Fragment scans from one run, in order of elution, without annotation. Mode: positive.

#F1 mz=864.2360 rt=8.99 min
[355.065, 999] [583.250, 787] [239.078, 666] [415.026, 554] [419.997, 532] [149.020, 526] [400.978, 498] [474.994, 417] [744.688, 417] [147.040, 414] [549.023, 383] [862.623, 383] [359.019, 358] [535.965, 355] [534.961, 352] [418.990, 349] [299.048, 336] [225.022, 327]

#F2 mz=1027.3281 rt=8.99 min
[237.062, 999] [238.063, 230] [239.061, 123] [311.086, 74] [299.047, 26] [355.060, 23]

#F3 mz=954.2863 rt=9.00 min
[355.060, 999] [356.060, 422] [299.046, 344] [223.046, 325] [429.084, 291] [371.092, 277] [359.019, 275] [357.059, 240] [281.037, 222] [430.085, 186] [372.095, 180] [445.109, 167] [285.000, 139] [360.017, 131] [224.047, 126] [167.034, 122] [431.086, 118] [341.006, 116]

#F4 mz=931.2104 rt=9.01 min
[931.210, 999] [355.061, 103] [356.060, 46] [357.058, 35] [301.046, 35] [223.044, 33] [286.980, 33] [371.090, 32] [929.256, 26] [341.007, 25] [299.049, 25] [300.052, 23] [430.089, 21] [429.079, 21] [372.091, 20] [225.046, 20] [297.070, 19] [360.019, 19]

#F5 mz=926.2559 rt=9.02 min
[213.055, 999] [355.062, 719] [299.049, 373] [356.060, 339] [371.094, 273] [359.019, 229] [311.039, 226] [286.978, 191] [357.061, 187] [429.082, 180] [223.045, 147] [360.024, 147] [284.994, 133] [214.059, 120] [225.027, 107] [431.078, 99] [373.083, 89] [372.089, 82]

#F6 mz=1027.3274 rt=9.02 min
[237.062, 999] [238.063, 155] [239.061, 102] [311.086, 74] [299.047, 28] [181.049, 21]

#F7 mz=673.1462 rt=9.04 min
[673.144, 999] [131.024, 107] [280.249, 53] [671.219, 53] [225.024, 46] [607.432, 40] [300.045, 34] [299.049, 32] [355.060, 30] [357.057, 30] [356.070, 29] [194.984, 28] [281.258, 27] [184.052, 24] [418.986, 24] [671.551, 24] [132.029, 24] [284.800, 23]

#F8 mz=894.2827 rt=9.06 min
[283.005, 999] [355.063, 722] [371.093, 459] [356.061, 429] [299.049, 388] [359.016, 320] [429.084, 318] [445.114, 308] [357.061, 276] [281.036, 250] [237.062, 225] [360.028, 216] [430.082, 213] [221.067, 208] [185.021, 205] [120.937, 195] [239.076, 186] [620.544, 184]

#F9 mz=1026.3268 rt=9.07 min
[237.062, 999] [238.063, 157] [239.061, 101] [311.086, 66] [299.048, 29] [355.060, 24] [312.087, 22]

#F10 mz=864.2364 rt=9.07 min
[355.059, 999] [299.048, 348] [237.061, 329] [359.024, 262] [429.082, 201] [356.064, 195] [489.050, 189] [371.087, 175] [415.037, 175] [239.081, 164] [583.254, 136] [167.032, 120] [550.027, 118] [534.970, 112] [190.882, 111] [418.981, 106] [861.174, 102] [476.003, 101]

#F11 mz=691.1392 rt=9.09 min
[691.138, 999] [357.059, 67] [356.062, 65] [223.045, 62] [355.060, 61] [299.052, 54] [301.045, 50] [300.049, 44] [225.042, 37] [224.046, 32] [358.061, 25] [281.037, 23] [431.083, 19] [226.025, 17] [284.996, 17] [689.514, 17] [373.088, 17] [184.052, 14]

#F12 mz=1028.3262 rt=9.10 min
[237.062, 999] [238.063, 229] [239.060, 101] [311.086, 59] [181.048, 23] [163.036, 22] [312.085, 21]

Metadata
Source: Cyanobacteria
Mass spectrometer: maXis
Method: C18 reversed phase, ESI, maXis Q-TOF
Data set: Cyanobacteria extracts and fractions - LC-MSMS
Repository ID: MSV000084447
